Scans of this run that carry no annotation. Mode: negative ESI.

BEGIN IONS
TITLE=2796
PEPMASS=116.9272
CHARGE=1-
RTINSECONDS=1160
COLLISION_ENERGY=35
59.0124 4
60.9917 70
72.9684 29
73.0281 18
74.9923 8
99.9245 15
109.9365 2
116.9271 100
END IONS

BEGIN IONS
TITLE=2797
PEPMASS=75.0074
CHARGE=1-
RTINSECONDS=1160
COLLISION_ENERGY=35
53.5635 3
56.1674 3
56.6221 3
72.9917 4
75.0073 100
END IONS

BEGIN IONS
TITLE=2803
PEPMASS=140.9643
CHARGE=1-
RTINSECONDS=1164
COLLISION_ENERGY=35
56.9946 4
74.9924 100
75.9934 6
140.9648 3
END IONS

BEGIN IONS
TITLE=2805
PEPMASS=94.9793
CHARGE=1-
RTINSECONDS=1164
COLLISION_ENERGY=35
76.9686 100
94.9793 72
END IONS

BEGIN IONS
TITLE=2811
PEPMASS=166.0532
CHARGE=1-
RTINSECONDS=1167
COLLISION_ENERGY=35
56.9943 1
60.9917 3
68.9944 11
79.9559 36
80.9637 3
122.9662 8
140.9767 4
166.0531 100
END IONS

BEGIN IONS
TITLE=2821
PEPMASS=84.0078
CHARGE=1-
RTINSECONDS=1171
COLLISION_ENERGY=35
62.9550 100
64.0039 96
END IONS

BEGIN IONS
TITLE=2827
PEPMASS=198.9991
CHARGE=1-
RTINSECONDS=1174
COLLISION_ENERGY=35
58.9925 20
68.9943 23
78.9578 3
128.9955 100
146.9863 14
154.9587 17
180.9558 2
END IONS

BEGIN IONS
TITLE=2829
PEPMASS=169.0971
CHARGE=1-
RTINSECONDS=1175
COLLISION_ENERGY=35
60.0072 8
94.9917 13
125.0956 13
142.1222 11
150.9371 9
157.1108 9
169.0972 100
END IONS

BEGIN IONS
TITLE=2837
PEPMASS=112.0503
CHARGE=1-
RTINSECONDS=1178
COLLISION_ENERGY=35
50.1459 4
50.3748 4
51.1107 4
60.0636 4
67.7077 6
68.9943 37
82.2177 5
98.1889 5
112.0503 100
END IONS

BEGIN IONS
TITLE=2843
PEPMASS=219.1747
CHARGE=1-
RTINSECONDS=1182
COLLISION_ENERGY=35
219.0758 1
219.0972 1
219.1748 100
219.2108 1
219.2178 1
219.2598 2
END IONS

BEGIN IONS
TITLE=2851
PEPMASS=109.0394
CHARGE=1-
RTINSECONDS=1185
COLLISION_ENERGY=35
62.0682 72
64.8550 88
75.1270 87
82.5467 83
91.0439 100
93.3027 95
END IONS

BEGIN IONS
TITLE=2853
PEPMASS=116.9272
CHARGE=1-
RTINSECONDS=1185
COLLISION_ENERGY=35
60.9917 62
72.9684 21
73.0282 20
74.9924 6
90.9700 3
99.9242 17
103.1157 2
113.0452 2
116.9271 100
END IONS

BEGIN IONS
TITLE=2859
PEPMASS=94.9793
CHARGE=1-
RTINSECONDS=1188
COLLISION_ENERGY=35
76.9686 100
94.9793 72
END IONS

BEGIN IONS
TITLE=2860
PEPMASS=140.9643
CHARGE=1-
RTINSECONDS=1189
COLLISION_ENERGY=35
56.9945 4
74.9924 100
75.9932 8
122.9671 2
140.9644 3
END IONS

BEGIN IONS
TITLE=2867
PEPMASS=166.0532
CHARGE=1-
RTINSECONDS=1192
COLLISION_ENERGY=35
56.9943 1
60.9917 3
68.9944 12
79.9355 1
79.9559 38
80.9638 3
122.0317 1
122.9663 8
140.9768 4
166.0531 100
END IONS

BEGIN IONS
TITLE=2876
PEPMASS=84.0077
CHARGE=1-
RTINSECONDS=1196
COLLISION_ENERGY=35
64.7803 100
76.5838 98
END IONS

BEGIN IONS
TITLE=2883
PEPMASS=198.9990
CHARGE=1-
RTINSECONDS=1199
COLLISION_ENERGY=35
58.9925 23
68.9944 25
78.9577 3
128.9955 100
146.9861 15
154.9587 18
176.9418 2
END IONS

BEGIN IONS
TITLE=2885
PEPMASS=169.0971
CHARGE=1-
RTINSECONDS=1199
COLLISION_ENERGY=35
91.9162 8
94.9916 11
125.0960 15
129.0571 6
153.1045 8
169.0972 100
END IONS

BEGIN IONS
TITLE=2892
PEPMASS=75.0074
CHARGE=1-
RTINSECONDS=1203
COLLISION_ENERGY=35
50.0102 3
51.9495 3
57.6906 3
59.0573 3
64.5228 3
68.6614 3
72.9916 5
73.0280 5
75.0074 100
END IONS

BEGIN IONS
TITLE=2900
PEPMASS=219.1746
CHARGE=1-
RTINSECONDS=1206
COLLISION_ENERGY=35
219.0792 1
219.1403 1
219.1747 100
219.2117 1
219.2168 1
219.2582 1
END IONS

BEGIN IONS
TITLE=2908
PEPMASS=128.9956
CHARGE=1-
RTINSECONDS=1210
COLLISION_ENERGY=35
53.9428 3
58.9925 80
68.9944 64
85.0281 12
128.9956 100
END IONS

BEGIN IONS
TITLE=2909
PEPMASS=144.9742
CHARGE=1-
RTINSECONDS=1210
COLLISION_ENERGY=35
53.9068 4
56.9945 100
60.9919 15
68.9124 4
83.0490 9
100.9841 21
101.0595 10
138.9597 5
139.1609 5
END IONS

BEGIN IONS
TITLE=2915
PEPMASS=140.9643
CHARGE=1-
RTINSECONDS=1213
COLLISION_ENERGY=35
56.9943 4
74.9924 100
75.9931 8
122.9662 2
140.9647 3
END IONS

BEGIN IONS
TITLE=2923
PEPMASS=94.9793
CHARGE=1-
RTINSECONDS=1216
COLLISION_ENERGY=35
58.9706 2
76.9686 100
94.9793 71
END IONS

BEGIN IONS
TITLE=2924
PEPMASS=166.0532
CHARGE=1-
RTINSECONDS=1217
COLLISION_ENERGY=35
56.9944 1
60.9916 2
68.9943 11
79.9559 34
80.9638 3
122.9662 7
140.9768 3
166.0531 100
END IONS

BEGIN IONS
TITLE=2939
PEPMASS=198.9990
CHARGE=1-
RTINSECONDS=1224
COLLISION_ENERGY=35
58.9925 22
68.9944 28
78.9577 3
128.9955 100
146.9861 16
154.9586 15
180.9559 3
END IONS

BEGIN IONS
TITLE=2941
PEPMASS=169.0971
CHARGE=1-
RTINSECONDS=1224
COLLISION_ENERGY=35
71.0128 7
94.9918 20
125.0962 10
142.1235 9
150.9376 18
169.0974 100
END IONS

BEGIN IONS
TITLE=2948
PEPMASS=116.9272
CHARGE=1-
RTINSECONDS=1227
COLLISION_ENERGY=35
54.8957 3
59.0127 3
60.9917 69
72.9683 31
73.0279 20
74.9921 5
90.9701 6
99.0073 4
99.9242 18
116.9272 100
END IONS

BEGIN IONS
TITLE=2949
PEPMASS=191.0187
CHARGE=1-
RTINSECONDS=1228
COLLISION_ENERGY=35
82.0819 13
85.0282 23
87.0075 65
90.9702 27
94.9915 24
111.0074 63
129.0179 14
164.9384 100
168.9599 55
END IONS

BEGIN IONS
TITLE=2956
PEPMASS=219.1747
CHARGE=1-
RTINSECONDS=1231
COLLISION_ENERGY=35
78.9576 1
219.1748 100
END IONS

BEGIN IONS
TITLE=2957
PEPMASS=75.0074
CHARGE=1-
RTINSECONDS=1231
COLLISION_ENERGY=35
53.4725 2
72.9915 6
73.0281 5
75.0074 100
END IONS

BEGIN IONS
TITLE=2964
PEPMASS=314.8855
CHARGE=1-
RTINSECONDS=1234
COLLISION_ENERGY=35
55.6271 4
59.7398 4
66.3078 5
88.5521 7
91.2411 7
124.7283 5
274.8926 14
296.8742 100
314.8846 69
END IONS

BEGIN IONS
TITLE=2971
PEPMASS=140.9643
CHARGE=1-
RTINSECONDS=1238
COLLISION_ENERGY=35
56.9944 4
74.9924 100
75.9931 6
END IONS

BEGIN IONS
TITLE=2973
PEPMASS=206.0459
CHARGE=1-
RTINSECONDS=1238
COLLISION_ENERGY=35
56.9946 6
59.0359 2
74.9924 12
79.9561 5
117.9774 3
140.9644 6
158.9747 3
162.9593 4
166.0531 100
188.9386 12
END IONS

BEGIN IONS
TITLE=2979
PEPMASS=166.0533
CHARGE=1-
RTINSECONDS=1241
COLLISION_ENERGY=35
60.9917 2
68.9943 11
79.9559 34
80.9638 3
122.9661 6
140.9767 3
166.0531 100
END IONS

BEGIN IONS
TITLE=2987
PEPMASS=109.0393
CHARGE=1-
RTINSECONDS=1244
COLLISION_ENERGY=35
55.9576 81
57.7082 81
61.1201 94
76.7029 90
77.8532 100
85.3047 96
END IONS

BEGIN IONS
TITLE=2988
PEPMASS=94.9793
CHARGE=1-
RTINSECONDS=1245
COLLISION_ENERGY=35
76.9686 100
94.9793 72
END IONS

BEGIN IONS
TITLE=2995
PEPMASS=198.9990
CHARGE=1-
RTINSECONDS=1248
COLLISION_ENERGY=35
58.9925 25
68.9943 25
78.9579 4
128.9955 100
146.9864 14
154.9587 21
180.9556 3
END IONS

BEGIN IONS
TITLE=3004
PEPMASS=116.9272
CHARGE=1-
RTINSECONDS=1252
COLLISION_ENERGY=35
51.9922 2
60.9917 61
72.9684 20
73.0282 23
74.9924 5
99.9243 11
116.9272 100
END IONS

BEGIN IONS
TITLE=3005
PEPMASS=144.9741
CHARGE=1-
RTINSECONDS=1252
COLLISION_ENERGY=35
56.9944 100
60.9916 12
83.0489 8
100.9841 17
101.0596 7
END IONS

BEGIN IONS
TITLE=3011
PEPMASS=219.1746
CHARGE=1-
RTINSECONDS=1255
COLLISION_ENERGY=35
78.9577 1
219.1747 100
END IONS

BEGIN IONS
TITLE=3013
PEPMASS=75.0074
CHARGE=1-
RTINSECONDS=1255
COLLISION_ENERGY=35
60.3638 3
72.9914 5
73.0282 3
75.0073 100
END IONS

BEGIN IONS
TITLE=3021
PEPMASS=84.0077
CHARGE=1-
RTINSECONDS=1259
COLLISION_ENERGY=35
51.3107 72
61.0942 100
61.9085 82
64.2479 72
64.8209 71
66.8414 71
73.3494 79
73.3539 78
76.8199 85
END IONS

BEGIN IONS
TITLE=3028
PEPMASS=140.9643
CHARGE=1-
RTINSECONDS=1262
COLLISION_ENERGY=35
56.9946 4
74.9924 100
75.9934 5
140.9645 3
END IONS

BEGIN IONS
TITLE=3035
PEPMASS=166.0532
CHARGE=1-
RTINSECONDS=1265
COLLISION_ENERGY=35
56.9944 1
60.9917 2
68.9944 12
79.9559 36
80.9638 3
122.0311 1
122.9661 7
140.9768 3
166.0531 100
END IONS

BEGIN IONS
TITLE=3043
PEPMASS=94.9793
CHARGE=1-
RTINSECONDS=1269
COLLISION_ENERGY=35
76.9686 100
94.9792 74
END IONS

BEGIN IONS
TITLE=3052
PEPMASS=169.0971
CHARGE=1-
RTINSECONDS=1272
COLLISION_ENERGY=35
94.9918 17
98.8519 6
125.0955 12
169.0969 100
END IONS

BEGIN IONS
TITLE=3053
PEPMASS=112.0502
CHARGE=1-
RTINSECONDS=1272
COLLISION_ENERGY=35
68.9943 36
73.9466 6
95.7000 6
105.6664 6
112.0502 100
END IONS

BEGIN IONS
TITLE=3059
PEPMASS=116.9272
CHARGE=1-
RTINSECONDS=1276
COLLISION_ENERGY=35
60.9917 71
72.9684 27
73.0281 23
74.9923 8
99.9242 17
116.9272 100
END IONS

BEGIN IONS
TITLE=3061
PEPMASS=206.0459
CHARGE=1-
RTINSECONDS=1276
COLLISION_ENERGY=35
56.9944 4
74.9923 9
79.9558 8
140.9638 5
162.9584 4
166.0531 100
184.1345 2
188.9377 8
END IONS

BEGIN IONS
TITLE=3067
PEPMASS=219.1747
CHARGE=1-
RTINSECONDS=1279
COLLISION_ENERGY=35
219.0779 1
219.1004 1
219.1289 1
219.1747 100
219.2101 2
219.2586 1
END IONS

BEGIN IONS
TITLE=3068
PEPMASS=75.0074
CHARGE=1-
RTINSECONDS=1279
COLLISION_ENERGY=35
52.7063 3
64.5145 3
65.4667 3
68.3203 3
72.9916 6
73.0280 4
75.0073 100
END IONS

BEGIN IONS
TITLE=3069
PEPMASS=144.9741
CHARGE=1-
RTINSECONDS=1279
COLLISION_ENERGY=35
56.9944 100
60.9918 14
66.9660 5
83.0490 5
100.9842 19
101.0593 8
END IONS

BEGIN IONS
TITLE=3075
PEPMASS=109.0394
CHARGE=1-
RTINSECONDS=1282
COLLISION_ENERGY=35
73.8445 45
78.1033 51
91.2441 100
END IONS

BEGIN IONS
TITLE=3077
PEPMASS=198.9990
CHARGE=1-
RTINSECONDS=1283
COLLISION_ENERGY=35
58.9925 20
68.9944 29
78.9576 5
128.9955 100
146.9865 18
154.9586 17
180.9550 2
END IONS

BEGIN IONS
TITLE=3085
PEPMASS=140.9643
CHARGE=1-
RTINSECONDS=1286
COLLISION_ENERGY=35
56.9946 4
74.9924 100
75.9934 5
140.9648 2
END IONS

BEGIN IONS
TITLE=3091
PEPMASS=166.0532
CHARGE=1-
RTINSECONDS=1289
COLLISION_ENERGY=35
60.9917 2
68.9944 11
79.9559 35
80.9637 3
122.9661 6
140.9767 3
166.0531 100
END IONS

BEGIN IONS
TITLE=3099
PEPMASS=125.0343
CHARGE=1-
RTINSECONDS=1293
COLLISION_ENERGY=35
67.4708 77
75.5031 90
125.0338 100
END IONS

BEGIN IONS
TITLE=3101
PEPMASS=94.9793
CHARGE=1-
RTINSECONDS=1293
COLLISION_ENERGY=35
58.9705 2
76.9686 100
94.9793 77
END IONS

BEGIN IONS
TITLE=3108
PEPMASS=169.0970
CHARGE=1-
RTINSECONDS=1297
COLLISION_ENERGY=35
50.0467 6
71.0122 11
94.9916 23
114.0932 8
125.0962 11
150.9368 17
169.0971 100
END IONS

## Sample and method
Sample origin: Mus musculus
Mass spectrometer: Thermo Q Exactive Orbitrap
Preparation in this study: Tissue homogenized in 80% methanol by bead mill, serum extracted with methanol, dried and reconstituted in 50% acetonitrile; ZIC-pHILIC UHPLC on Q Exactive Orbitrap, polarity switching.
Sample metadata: health: normal pregnancy (euglycemic); genotype: wild type dam; material: fetal brain; time: embryonic day 15; treatment: 13C-glucose infusion of dam for 3 hours
Title: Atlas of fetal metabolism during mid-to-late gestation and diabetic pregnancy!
